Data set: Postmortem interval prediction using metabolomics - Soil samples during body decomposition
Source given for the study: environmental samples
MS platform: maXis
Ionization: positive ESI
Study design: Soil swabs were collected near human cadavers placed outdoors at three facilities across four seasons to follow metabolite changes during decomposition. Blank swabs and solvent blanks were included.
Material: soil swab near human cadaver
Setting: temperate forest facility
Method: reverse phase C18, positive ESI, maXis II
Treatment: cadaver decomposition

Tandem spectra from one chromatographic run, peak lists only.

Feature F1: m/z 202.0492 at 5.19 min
HIGH, above 40% of base peak: [202.0475]
MID, 10-40%: [88.1145; 121.0996; 125.1011; 145.0798]
LOW, below 10%: [179.0078; 183.1322]

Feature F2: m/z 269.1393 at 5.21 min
HIGH, above 40% of base peak: [269.1362]
MID, 10-40%: [267.1571]
LOW, below 10%: [93.0754; 95.0694; 105.0300; 111.0790; 113.0593; 159.1145; 164.0688; 185.0284; 197.0481; 208.0751; 208.0954; 232.1793; 233.1597; 250.2668; 251.2012; 252.1867; 253.1808; 263.0714; 267.1134]

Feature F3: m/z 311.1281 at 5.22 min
HIGH, above 40% of base peak: [109.0886; 139.1113; 277.2159; 291.1965; 295.2241]
MID, 10-40%: [117.0511; 125.0919; 133.1076; 141.1349; 142.9450; 143.1107; 149.0581; 155.0994; 165.0897; 165.1291; 179.1366; 185.1221; 191.0846; 197.9905; 203.1325; 215.1186; 217.1641; 255.1100; 266.0443; 273.1701; 275.2184; 291.1663; 292.2062; 293.1536; 293.2084; 295.1689; 309.1669; 309.2001; 309.2346]
LOW, below 10%: [127.1172; 214.1782]

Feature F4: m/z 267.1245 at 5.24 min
HIGH, above 40% of base peak: [267.1217]
MID, 10-40%: [223.2141]
LOW, below 10%: [107.0509; 135.0826; 156.9917; 165.0913; 165.1315; 167.0943; 184.1162; 189.1333; 193.0432; 197.1049; 210.1221; 211.0473; 211.0689; 229.2133; 237.1401; 249.1394; 251.1648; 251.2050; 262.0696; 265.2592]

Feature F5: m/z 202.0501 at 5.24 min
HIGH, above 40% of base peak: [93.0737; 134.9769; 142.1333; 179.0018; 183.1175]
MID, 10-40%: [83.9094; 123.1620]

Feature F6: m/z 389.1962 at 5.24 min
HIGH, above 40% of base peak: [389.1959]
MID, 10-40%: [233.0769]
LOW, below 10%: [105.0332; 105.0719; 107.0484; 107.0886; 111.0780; 163.0815; 164.0746; 167.0328; 172.9482; 177.1023; 190.9174; 197.1905; 211.1746; 215.0724; 231.0712; 243.1933; 257.1939; 267.1794; 268.0861; 277.2213; 323.1352; 333.1605; 341.1298; 342.1304; 343.1424; 348.2202; 352.3278; 359.1384; 364.1609; 365.1631; 369.1829; 370.2689; 387.1816; 387.2602]

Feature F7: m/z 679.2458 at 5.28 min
HIGH, above 40% of base peak: [365.1349]
MID, 10-40%: [337.0995; 366.1349]
LOW, below 10%: [167.1404; 223.0660; 225.1301; 233.1278; 244.0984; 269.1259; 307.1667; 321.1032; 333.1619; 335.1064; 335.2025; 335.2268; 337.0553; 338.1086; 341.1949; 346.2114; 349.1656; 357.2005; 363.2087; 366.2063; 367.0695; 367.1378; 369.1779; 381.1072; 381.1389; 382.1380; 385.1287; 389.1732; 455.2504; 658.3541; 676.3809; 677.4300; 677.4536]

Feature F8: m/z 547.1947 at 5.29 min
HIGH, above 40% of base peak: [337.1034]
MID, 10-40%: [233.0801; 335.2155; 338.1079; 545.3473]
LOW, below 10%: [97.0848; 105.0346; 125.0994; 171.1042; 207.0898; 229.9222; 234.0703; 247.1582; 261.1117; 262.0820; 263.0974; 275.1180; 279.1667; 281.1316; 286.2773; 294.2207; 311.1276; 329.1994; 335.1705; 336.2270; 337.0287; 361.2203; 396.2516; 403.2536; 416.7390; 513.3420; 515.3340; 530.3456; 544.3111; 545.1754; 545.2634]

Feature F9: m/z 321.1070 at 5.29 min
HIGH, above 40% of base peak: [321.1112]
MID, 10-40%: [319.2256; 319.2932]
LOW, below 10%: [83.0807; 89.0180; 91.0562; 98.0646; 113.0547; 145.0828; 149.1362; 170.1243; 171.1365; 173.0868; 191.0438; 199.1106; 200.1377; 221.1310; 244.1715; 247.1362; 254.1501; 265.2561; 271.2879; 282.2535; 283.2001; 283.2688; 284.1899; 297.1154; 302.1488; 303.1335; 305.1637; 315.0358; 319.0782; 319.1144; 319.1425; 319.1711; 319.1923]

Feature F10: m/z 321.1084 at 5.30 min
HIGH, above 40% of base peak: [319.3020; 321.1093]
MID, 10-40%: [193.1149; 283.2838; 305.2520]
LOW, below 10%: [89.0235; 123.0790; 144.0677; 147.0845; 149.0486; 157.1026; 169.1240; 171.1161; 208.2038; 261.1225; 267.1301; 281.0989; 290.1655; 295.0709; 300.1320; 301.2245; 301.2745; 301.3023; 303.0319; 305.2119; 319.1868; 319.2223]

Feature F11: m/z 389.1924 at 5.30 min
HIGH, above 40% of base peak: [389.1871]
LOW, below 10%: [91.0513; 93.0706; 111.0730; 112.0908; 125.0966; 137.0434; 139.1100; 149.0274; 167.0410; 173.0781; 189.0512; 195.0372; 201.1020; 204.0658; 233.0732; 239.0973; 247.0668; 256.2409; 261.0885; 269.0570; 287.0769; 338.1902; 341.1183; 341.2313; 342.1195; 353.1491; 356.1920; 370.2240; 371.2286; 372.1599; 372.2261; 372.2606; 383.4527; 387.1666; 387.2140]

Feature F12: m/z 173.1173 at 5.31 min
HIGH, above 40% of base peak: [173.1178]
MID, 10-40%: [109.0888]
